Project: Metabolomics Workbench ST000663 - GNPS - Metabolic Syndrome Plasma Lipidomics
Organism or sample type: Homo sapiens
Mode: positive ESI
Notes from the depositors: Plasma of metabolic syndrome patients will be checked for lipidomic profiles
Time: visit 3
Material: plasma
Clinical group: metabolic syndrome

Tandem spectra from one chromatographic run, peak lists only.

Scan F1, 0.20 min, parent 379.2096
149.0226 | 10; 154.9324 | 5; 172.9435 | 15; 196.9432 | 5; 214.9534 | 100; 232.9632 | 18; 256.9630 | 24; 257.0009 | 9; 258.9440 | 8; 258.9634 | 15; 274.9736 | 9; 275.0106 | 11; 276.9717 | 5; 318.9979 | 8

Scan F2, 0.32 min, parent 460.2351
87.0400 | 5; 103.0336 | 43; 103.0698 | 4; 133.0774 | 7; 147.0562 | 13; 147.0920 | 5; 177.1018 | 5; 191.0805 | 15; 207.1092 | 5; 235.1043 | 19; 251.1365 | 4; 255.0849 | 4; 279.1300 | 7; 323.1501 | 9; 339.1788 | 5; 367.1762 | 8; 397.1846 | 45; 443.1868 | 100

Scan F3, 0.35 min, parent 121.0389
61.0390 | 8; 61.0654 | 12; 66.0320 | 26; 93.0406 | 100

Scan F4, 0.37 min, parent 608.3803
133.0884 | 8; 360.9655 | 6; 361.0029 | 8; 361.9606 | 8; 361.9908 | 5; 367.0588 | 7; 368.0022 | 8; 384.0893 | 5; 449.0713 | 6; 526.0015 | 7; 526.1423 | 7; 526.2867 | 8; 531.0615 | 9; 547.9839 | 5; 548.0989 | 17; 548.2642 | 5; 591.3582 | 34; 608.3837 | 100

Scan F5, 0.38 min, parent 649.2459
260.9230 | 5; 299.1400 | 25; 300.1403 | 6; 301.1143 | 7; 315.1254 | 4; 331.1254 | 5; 344.9809 | 7; 427.1548 | 7; 485.0633 | 4; 508.9950 | 5; 513.2086 | 6; 531.2165 | 5; 567.0333 | 7; 591.1299 | 5; 613.2300 | 8; 631.2213 | 5; 631.2469 | 12; 649.2469 | 100

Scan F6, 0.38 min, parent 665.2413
188.0710 | 8; 233.0920 | 10; 291.0964 | 6; 315.0983 | 34; 315.1338 | 34; 333.1067 | 35; 443.1463 | 12; 500.9878 | 5; 511.1978 | 24; 528.2014 | 11; 529.2068 | 47; 547.2186 | 7; 587.2077 | 12; 605.2357 | 21; 627.2164 | 6; 629.2188 | 26; 647.2343 | 36; 665.2451 | 100

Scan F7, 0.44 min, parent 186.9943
104.9935 | 100; 105.0215 | 5; 127.0386 | 6; 143.0772 | 6; 186.9960 | 24

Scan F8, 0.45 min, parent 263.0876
81.0731 | 4; 101.0080 | 5; 104.9927 | 14; 119.0208 | 6; 134.0440 | 4; 135.0827 | 10; 136.9727 | 12; 150.0416 | 5; 168.0743 | 8; 181.0168 | 12; 185.0464 | 4; 199.1036 | 4; 200.0457 | 6; 203.0332 | 10; 203.0869 | 6; 232.0708 | 42; 245.0690 | 5; 263.0883 | 100

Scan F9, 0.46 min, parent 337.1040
143.1203 | 2; 236.0996 | 10; 277.1090 | 6; 301.0591 | 6; 303.0999 | 6; 337.1067 | 100

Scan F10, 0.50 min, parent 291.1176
135.0821 | 4; 153.0120 | 6; 167.0752 | 21; 181.0105 | 20; 196.1429 | 5; 203.0290 | 16; 204.0373 | 12; 230.0733 | 15; 231.0045 | 36; 231.0701 | 6; 232.0685 | 100; 249.0143 | 20; 274.1165 | 5

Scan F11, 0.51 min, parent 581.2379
195.0376 | 3; 253.0979 | 12; 295.1083 | 24; 297.1237 | 8; 402.1789 | 3; 449.1935 | 3; 463.2146 | 10; 464.2075 | 3; 507.2015 | 3; 508.2043 | 5; 521.1978 | 4; 522.2238 | 5; 537.2380 | 7; 537.2593 | 5; 563.2312 | 6; 564.1957 | 4; 564.2227 | 3; 581.2366 | 100

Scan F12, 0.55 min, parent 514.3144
83.0876 | 1; 100.1131 | 16; 119.0859 | 7; 135.0805 | 2; 263.1700 | 1; 281.1366 | 2; 415.2094 | 11; 429.1396 | 1; 479.3381 | 1; 497.3422 | 1; 514.3134 | 100

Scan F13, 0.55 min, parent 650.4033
119.0857 | 13; 219.1742 | 93; 415.2119 | 46; 432.2370 | 12; 650.4007 | 100

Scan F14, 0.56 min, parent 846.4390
119.0863 | 12; 281.1384 | 7; 415.2110 | 100; 432.2381 | 41; 846.4408 | 14

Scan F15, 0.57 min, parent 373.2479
88.1134 | 78; 119.0507 | 12; 135.0406 | 9; 201.0553 | 24; 286.1436 | 100; 355.1418 | 7; 355.2602 | 7; 356.2131 | 7; 373.2452 | 66

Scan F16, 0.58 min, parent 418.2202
69.0394 | 3; 117.0626 | 3; 119.0463 | 6; 119.0857 | 61; 120.0880 | 49; 121.0923 | 17; 133.0646 | 4; 135.0768 | 12; 249.1293 | 4; 265.1089 | 4; 383.1484 | 13; 401.1916 | 9; 401.2213 | 5; 401.2297 | 8; 418.2195 | 100

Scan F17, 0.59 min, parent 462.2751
119.0565 | 7; 119.0864 | 56; 120.0882 | 31; 135.0819 | 10; 184.0661 | 6; 341.0147 | 8; 341.1945 | 16; 416.2124 | 18; 417.2161 | 100; 445.2979 | 36

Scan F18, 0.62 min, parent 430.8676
119.0874 | 64; 133.0643 | 17; 135.0810 | 21; 216.1223 | 18; 279.1219 | 16; 281.1377 | 9; 297.1376 | 9; 359.2966 | 14; 377.2978 | 23; 377.3098 | 12; 395.2774 | 10; 395.3178 | 19; 413.1880 | 13; 413.2028 | 26; 413.2768 | 17; 413.3111 | 12; 413.3389 | 7; 415.2113 | 100

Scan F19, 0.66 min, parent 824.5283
119.0856 | 10; 281.1383 | 6; 410.2863 | 6; 415.2108 | 100; 432.2366 | 56; 437.1925 | 34; 438.1952 | 41; 824.5299 | 12

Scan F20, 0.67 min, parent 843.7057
119.0854 | 22; 411.3051 | 16; 412.2324 | 10; 412.2968 | 13; 415.2114 | 100; 416.2134 | 92; 427.2676 | 10; 428.3402 | 14; 429.2485 | 21; 429.2897 | 27; 429.3303 | 14; 432.2365 | 43; 433.2340 | 49; 437.1914 | 37; 453.1678 | 61; 783.2843 | 7; 799.4381 | 13; 799.4669 | 8

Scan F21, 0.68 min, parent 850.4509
119.0856 | 22; 120.0886 | 13; 135.0791 | 6; 281.1400 | 5; 282.1392 | 6; 283.1427 | 5; 415.2109 | 38; 416.2146 | 79; 417.2160 | 100; 418.2191 | 75; 419.2236 | 28; 432.2368 | 17; 433.2391 | 35; 434.2419 | 44; 435.2467 | 34; 436.2488 | 15; 437.1921 | 5; 850.4523 | 58

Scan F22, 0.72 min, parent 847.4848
119.0868 | 15; 120.0899 | 5; 135.0813 | 5; 281.1392 | 10; 282.1424 | 5; 415.2108 | 100; 416.2153 | 96; 432.2379 | 40; 433.2421 | 40

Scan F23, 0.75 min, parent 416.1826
119.0858 | 100; 120.0894 | 60; 135.0802 | 11; 136.0837 | 5

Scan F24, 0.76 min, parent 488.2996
59.0653 | 2; 74.0980 | 31; 102.1281 | 7; 119.0841 | 25; 133.0685 | 8; 135.0769 | 2; 277.1109 | 2; 281.1335 | 3; 411.1815 | 12; 415.2070 | 10; 453.2154 | 3; 453.2296 | 3; 471.2121 | 4; 471.2458 | 5; 471.2903 | 4; 488.2985 | 100

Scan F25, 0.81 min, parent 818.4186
119.0857 | 6; 331.1296 | 13; 387.1930 | 100; 404.2191 | 21; 415.2112 | 58; 432.2357 | 14; 818.4225 | 22

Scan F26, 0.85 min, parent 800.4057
119.0861 | 12; 135.0823 | 5; 281.1375 | 6; 313.1213 | 9; 369.1832 | 43; 386.2106 | 21; 415.2111 | 100; 432.2362 | 28; 800.3996 | 6

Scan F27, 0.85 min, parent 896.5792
119.0849 | 8; 281.1370 | 9; 401.3535 | 6; 411.3138 | 10; 415.2118 | 100; 429.3386 | 34; 432.2409 | 38; 437.1854 | 7; 437.2146 | 8; 447.3456 | 61; 465.2345 | 6; 465.3566 | 96; 481.3464 | 30; 482.2013 | 12; 482.2798 | 8; 482.3188 | 8; 482.3501 | 26; 482.3772 | 52

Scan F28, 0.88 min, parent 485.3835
88.1137 | 58; 89.1162 | 15; 279.2317 | 6; 318.2509 | 6; 365.0015 | 6; 386.3557 | 6; 390.3453 | 16; 396.3345 | 8; 404.3601 | 46; 413.3436 | 11; 414.3424 | 62; 431.3563 | 8; 432.3545 | 100; 449.3609 | 21; 450.3643 | 75; 467.3691 | 26; 468.3746 | 53; 485.3830 | 16

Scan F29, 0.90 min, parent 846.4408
119.0863 | 10; 281.1380 | 8; 415.2115 | 100; 432.2378 | 27; 846.4375 | 10

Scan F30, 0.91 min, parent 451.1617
119.0862 | 6; 120.0890 | 3; 135.0173 | 3; 147.0191 | 3; 175.0144 | 11; 214.1961 | 4; 275.0626 | 2; 313.1226 | 3; 321.0274 | 5; 331.1307 | 30; 339.0293 | 2; 377.0843 | 15; 387.1910 | 12; 395.0977 | 27; 395.1218 | 2; 433.1505 | 13; 434.1823 | 23; 451.1620 | 100
